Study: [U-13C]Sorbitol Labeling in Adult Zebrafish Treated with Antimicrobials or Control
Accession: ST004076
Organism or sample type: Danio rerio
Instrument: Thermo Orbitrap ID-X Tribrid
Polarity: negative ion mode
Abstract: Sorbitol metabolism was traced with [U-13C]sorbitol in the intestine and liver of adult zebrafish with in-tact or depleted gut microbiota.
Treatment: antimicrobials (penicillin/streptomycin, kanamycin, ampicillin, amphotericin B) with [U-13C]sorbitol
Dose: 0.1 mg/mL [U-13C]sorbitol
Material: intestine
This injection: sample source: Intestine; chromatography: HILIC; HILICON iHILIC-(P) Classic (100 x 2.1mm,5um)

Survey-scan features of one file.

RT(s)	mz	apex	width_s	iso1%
132	479.278	1.4e4	13	-
132	191.107	7.5e3	15	-
132	125.035	6.4e3	5	-
132	251.103	4.7e3	3	-
132	177.040	4.4e3	11	-
132	277.140	4.1e3	6	-
132	524.278	3.8e3	7	-
132	263.079	3.7e3	3	-
132	105.970	1.3e4	3	-
132	295.191	9.9e3	26	-
132	404.211	7.0e3	7	-
132	147.066	5.8e3	7	-
132	236.105	4.7e3	5	-
133	172.991	1.5e4	9	-
133	396.348	8.9e3	16	-
133	720.498	5.9e3	6	-
133	173.118	1.3e4	5	-
133	141.020	6.6e3	5	-
133	258.146	6.1e3	4	-
133	163.076	6.0e3	6	-
133	72.993	4.3e3	6	-
133	241.072	4.1e3	3	-
134	283.264	9.2e4	27	-
134	112.052	1.3e4	4	-
134	113.989	1.3e4	4	-
134	423.221	9.1e3	5	-
134	715.511	8.7e3	8	-
134	194.045	8.2e3	2	-
134	267.586	6.6e3	3	-
134	143.991	5.7e3	3	-
134	210.077	4.6e3	2	-
134	217.119	4.5e3	3	-
134	213.186	4.3e3	4	-
134	299.149	4.1e3	3	-
134	417.322	2.9e4	25	-
134	94.981	1.7e4	3	-
134	116.072	9.6e3	4	-
134	502.248	7.3e3	4	-
134	187.108	6.4e3	6	-
134	78.919	6.3e3	8	-
134	137.024	5.6e3	9	-
134	187.061	5.6e3	8	-
135	151.043	6.5e4	7	-
135	269.041	6.2e4	5	-
135	312.172	1.4e4	15	-
135	150.056	7.9e3	7	-
135	158.939	7.2e3	3	-
135	341.269	6.9e3	5	-
135	187.134	5.2e3	2	-
135	248.096	1.4e5	4	9
135	352.213	1.1e4	4	-
135	365.117	1.1e4	3	-
135	527.305	9.7e3	7	-
135	211.097	9.6e3	2	-
135	161.045	8.6e3	4	-
135	277.218	4.8e3	3	-
136	799.597	2.1e4	2	-
136	284.267	1.7e4	25	-
136	621.401	1.1e4	2	-
136	737.495	9.5e3	2	-
136	362.128	8.3e3	3	-
136	193.083	8.2e3	2	-
136	345.157	7.3e3	2	-
136	83.025	6.1e3	3	-
136	466.227	6.0e3	9	-
136	761.581	4.8e4	2	46
136	238.108	2.3e4	2	-
136	277.123	2.0e4	2	-
136	513.289	1.4e5	2	-
139	202.079	1.9e4	14	-
140	506.325	1.4e5	2	-
140	494.325	1.0e5	2	-
140	261.007	1.0e5	4	-
140	582.378	6.3e4	3	-
140	396.087	5.2e4	4	-
140	580.362	5.2e4	4	28
140	356.103	9.9e4	2	-
140	438.299	6.0e4	2	-
140	177.040	6.0e4	3	-
140	143.071	4.7e4	4	-
140	283.109	2.8e4	2	-
140	450.299	2.8e4	2	-
140	157.087	2.6e4	2	-
140	358.296	2.3e4	2	-
140	447.312	2.2e4	1	-
140	552.332	1.9e4	2	-
140	351.101	1.7e4	2	-
140	149.945	1.5e4	2	-
140	173.118	1.5e4	2	-
140	492.309	2.1e4	3	-
140	241.083	1.8e4	2	-
140	411.098	1.5e4	5	-
140	389.291	1.5e4	14	-
140	460.284	1.5e4	3	-
140	149.024	8.5e3	4	-
140	306.108	7.3e3	2	-
141	173.082	2.4e4	4	-
141	281.248	2.3e4	7	-
141	189.113	1.1e4	3	-
141	330.265	5.5e3	4	-
141	384.078	5.2e3	3	-
141	510.284	1.6e4	4	-
141	243.009	1.3e4	15	-
141	99.009	1.2e4	5	-
141	241.012	1.1e4	4	-
141	270.124	9.8e3	2	-
141	263.140	9.6e3	1	-
141	262.011	9.2e3	3	-
141	325.184	7.9e3	5	-
141	147.012	7.7e3	2	-
141	250.093	7.3e3	4	-
141	171.102	7.2e3	5	-
141	303.233	6.0e3	4	-
141	314.070	5.5e3	3	-
141	388.180	5.3e3	7	-
142	124.051	1.5e4	4	-
142	330.138	1.5e4	6	-
142	532.340	1.2e4	3	-
142	101.061	1.2e4	3	-
142	73.030	1.2e4	3	-
142	151.043	9.7e3	2	-
142	159.066	9.4e3	2	-
142	145.087	9.2e3	3	-
142	82.041	5.8e3	3	-
142	125.035	4.7e3	4	-
142	496.268	6.9e4	5	29
142	283.264	4.4e4	15	-
142	180.033	4.3e4	3	-
142	613.303	1.9e4	6	37
142	99.020	1.0e4	6	-
142	534.185	5.7e3	4	-
142	115.076	5.2e3	4	-
142	124.040	5.0e3	7	-
142	464.278	4.0e3	3	-
142	215.092	3.9e3	4	-
142	327.233	3.8e4	8	28
142	279.233	2.9e4	8	20
142	143.108	1.1e4	7	-
142	261.127	8.3e3	4	-
142	187.025	7.2e3	1	-
142	201.113	5.0e3	8	-
142	134.865	5.0e3	9	-
142	208.985	3.8e3	3	-
143	125.900	1.5e4	7	-
143	356.171	1.2e4	10	-
143	145.014	1.2e4	6	-
143	165.055	9.1e3	3	-
143	192.981	8.8e3	5	-
143	199.097	5.9e3	6	-
143	202.108	4.0e3	4	-
143	185.082	5.0e4	5	11
143	115.040	3.6e4	4	-
143	145.050	1.8e4	8	-
143	157.050	6.6e3	13	-
143	147.030	6.5e3	6	-
143	360.312	5.8e3	9	-
143	169.087	5.1e3	4	-
143	187.061	5.0e3	7	-
144	417.322	1.3e4	16	-
144	295.191	9.7e3	6	-
144	158.939	4.7e3	13	-
144	390.294	4.2e3	4	-
144	229.155	1.6e4	8	18
144	173.424	1.2e4	3	-
144	330.203	1.2e4	8	-
144	132.868	1.0e4	15	-
144	335.037	9.9e3	3	-
144	111.020	7.0e3	2	-
144	171.139	6.6e3	13	-
144	206.013	6.1e3	4	-
144	441.224	5.7e3	6	-
144	241.072	5.6e3	6	-
144	341.161	5.0e3	3	-
144	169.098	5.0e3	3	-
144	87.009	4.6e3	3	-
144	352.213	4.0e3	13	-
145	514.303	2.9e4	7	-
145	206.082	7.1e3	4	-
145	350.109	7.0e3	3	-
145	237.124	4.0e3	7	-
145	248.973	1.6e4	13	-
145	161.045	7.5e3	4	-
145	514.320	7.1e3	6	-
145	158.126	6.6e3	8	-
145	114.019	5.7e3	5	-
145	199.170	5.6e3	12	-
145	191.107	4.3e3	7	-
145	116.035	3.8e3	7	-
146	248.096	1.9e4	8	18
146	297.170	4.4e3	5	-
146	128.573	8.4e3	6	-
146	157.123	5.6e4	19	-
146	172.098	1.4e4	5	-
146	314.208	5.1e3	9	-
146	105.019	4.7e3	6	-
147	308.100	4.6e3	6	-
147	270.101	1.7e4	16	-
147	247.028	6.7e3	6	-
147	128.571	5.4e3	7	-
147	210.040	4.9e3	5	-
147	110.025	3.9e3	8	-
148	193.087	1.2e4	7	-
148	596.287	1.0e4	5	-
148	171.066	9.5e3	6	-
148	418.325	4.2e3	9	-
148	198.041	3.8e3	4	-
148	85.029	6.0e4	6	-
148	281.575	8.6e3	5	-
148	517.294	8.1e3	5	-
148	161.082	6.9e3	10	-
148	154.087	6.5e3	10	-
148	111.009	5.0e3	8	-
149	162.982	3.1e4	16	-
149	514.262	1.7e4	3	-
149	141.020	9.2e3	13	-
149	151.043	6.9e3	8	-
149	96.970	3.7e3	4	-
149	407.102	6.7e3	6	18
149	519.260	4.1e3	9	41
150	180.034	5.9e3	4	-
150	532.314	4.7e3	4	-
150	300.054	7.2e3	6	-
151	101.025	5.0e3	8	-
151	263.070	5.3e3	5	-
151	151.043	5.0e3	3	-
152	407.280	1.7e4	7	26
152	180.030	1.3e4	8	-
152	127.040	7.2e3	9	-
152	468.305	3.9e3	5	-
153	556.368	1.4e4	6	29
153	225.051	1.1e4	5	-
153	160.043	5.1e3	6	-
154	129.056	1.0e5	9	-
155	233.012	5.8e3	4	-
155	256.238	4.1e3	20	-
155	221.066	4.0e3	5	-
156	96.960	2.9e4	5	-
157	236.006	8.2e3	4	-
157	112.017	5.8e3	3	-
157	147.030	3.9e3	9	-
158	162.984	7.8e3	6	-
158	193.023	6.3e3	10	-
158	112.017	6.0e3	4	-
159	125.024	1.3e4	7	-
159	178.073	6.1e3	9	-
159	286.984	4.4e3	9	-
159	156.992	4.0e3	9	-
159	193.024	3.9e3	6	-
160	289.959	7.9e3	11	11
161	192.068	4.3e3	6	19
161	215.049	4.1e3	10	-
161	117.056	1.3e5	14	2
162	465.323	4.1e4	9	22
162	122.033	3.0e4	5	4
163	118.993	5.3e3	5	-
163	147.030	3.9e3	4	-
163	390.323	3.1e4	20	22
163	99.009	1.5e4	5	-
163	192.066	7.3e3	8	-
164	113.035	4.3e3	9	-
164	190.056	3.8e3	5	-
165	134.866	4.2e3	11	-
166	71.014	1.8e4	7	-
166	192.033	5.2e3	7	-
166	248.975	4.4e3	6	-
167	190.054	1.0e4	9	13
168	246.008	5.1e4	6	6
168	151.043	5.2e3	12	-
169	374.291	4.3e3	16	-
169	141.020	9.7e3	22	-
169	131.035	8.3e3	16	-
169	176.040	5.2e3	8	-
170	111.009	8.3e3	14	-
170	114.936	7.1e3	5	-
171	127.001	4.0e3	16	-
171	99.009	3.3e4	12	-
171	147.030	4.6e3	13	-
172	101.024	1.6e4	21	-
173	187.097	6.3e3	10	-
173	378.313	4.6e3	10	-
174	176.038	1.7e4	12	-
174	116.934	4.2e3	50	-
174	156.998	5.8e3	12	-
175	146.908	8.6e3	6	-
175	141.019	8.1e3	13	-
175	141.020	7.5e3	61	-
175	187.024	6.0e3	8	-
175	73.029	4.6e4	8	-
175	130.087	2.0e4	31	-
175	155.874	4.1e3	8	-
176	267.109	3.5e4	9	9
176	498.326	2.5e4	11	27
176	419.140	8.6e3	12	-
176	159.066	6.3e3	21	-
176	148.906	3.9e3	5	-
177	445.190	6.7e3	10	25
177	156.001	6.6e3	47	-
178	142.020	1.5e4	120	-
179	143.991	6.2e3	43	-
180	68.996	2.4e4	47	-
180	120.038	2.5e4	7	-
180	286.041	5.5e3	38	-
180	268.030	4.7e3	21	-
181	156.991	2.3e4	53	-
181	280.086	1.6e4	11	-
181	202.079	8.9e3	46	-
181	83.025	8.4e4	7	-
181	114.936	9.2e3	5	-
182	101.061	5.0e3	5	-
183	133.992	1.3e4	5	-
183	293.150	6.3e3	11	21
183	147.030	4.3e3	5	-
183	131.071	4.0e3	23	-
183	145.050	6.4e3	17	-
184	357.080	8.9e3	7	-
184	88.004	3.9e3	47	-
185	249.055	1.2e4	7	9
185	207.087	3.7e3	14	-
186	125.025	4.2e3	5	-
186	147.030	4.0e3	5	-
186	237.091	4.0e3	7	-
187	147.066	2.2e4	19	5
187	99.009	2.7e4	2	-
187	297.076	1.6e4	9	12
187	201.124	1.2e4	5	6
188	174.023	1.4e4	8	-
189	146.028	7.2e4	9	-
189	231.134	7.0e3	16	-
189	177.022	1.2e4	8	10
189	116.072	9.9e3	44	-
189	87.003	3.8e3	33	-
191	103.040	1.3e5	4	1
191	146.966	1.3e5	2	-
191	127.003	5.9e3	3	-
192	172.958	4.7e3	50	-
192	121.039	3.9e3	37	-
192	404.102	4.4e3	10	-
192	100.023	4.2e3	6	-
193	114.936	1.0e4	24	-
194	142.051	4.5e4	12	-
194	99.009	3.4e4	9	-
194	127.004	2.7e4	6	10
194	98.061	1.4e4	8	-
194	137.035	9.0e3	8	-
195	143.035	7.4e3	11	-
195	73.030	6.6e3	8	-
196	179.046	3.7e3	19	-
197	145.017	4.1e3	7	-
198	326.111	7.6e4	10	9
198	329.085	1.5e4	10	11
198	266.089	7.0e3	12	17
198	350.164	5.8e3	13	-
199	197.043	1.2e4	9	-
200	302.066	5.5e3	10	-
200	146.966	1.2e5	5	-
200	99.009	3.4e4	5	2
200	161.045	9.3e3	19	-
201	195.087	5.8e3	10	-
201	94.981	6.7e4	52	-
201	135.066	5.5e3	8	-
202	229.061	7.6e3	9	17
202	76.970	5.3e3	47	-
203	151.061	5.0e4	8	3
203	104.044	4.5e3	5	-
204	143.035	5.5e3	5	-
204	119.947	5.2e3	48	-
204	315.120	1.2e4	10	19
205	87.045	9.7e3	11	-
206	110.976	1.2e5	4	-
206	112.052	5.2e4	10	-
206	175.024	4.8e3	7	-
206	116.043	4.6e3	10	-
206	318.094	1.2e4	8	-
206	322.087	5.4e3	9	22
206	253.092	4.8e3	10	-
206	357.080	4.7e3	8	-
206	151.043	4.6e3	3	-
207	294.085	5.8e4	8	-
208	277.056	4.2e3	13	-
208	253.094	4.0e3	7	-
209	88.041	4.3e3	5	-
209	143.035	4.0e3	3	-
209	99.009	3.1e4	18	-
209	295.087	3.9e3	10	-
209	83.025	3.9e3	5	-
210	114.936	8.6e3	6	-
212	103.042	1.1e4	9	-
212	215.049	9.0e3	13	-
212	118.993	5.7e3	10	-
212	147.030	5.0e3	10	-
213	114.937	7.8e3	4	-
214	141.020	7.8e3	8	-
214	151.043	4.5e3	11	-
215	73.030	7.5e4	6	1
217	98.025	6.5e3	21	-
217	75.009	5.0e3	19	-
217	134.895	2.3e4	31	-
217	147.030	4.7e3	7	-
217	347.110	3.8e3	8	-
218	73.030	6.7e4	13	-
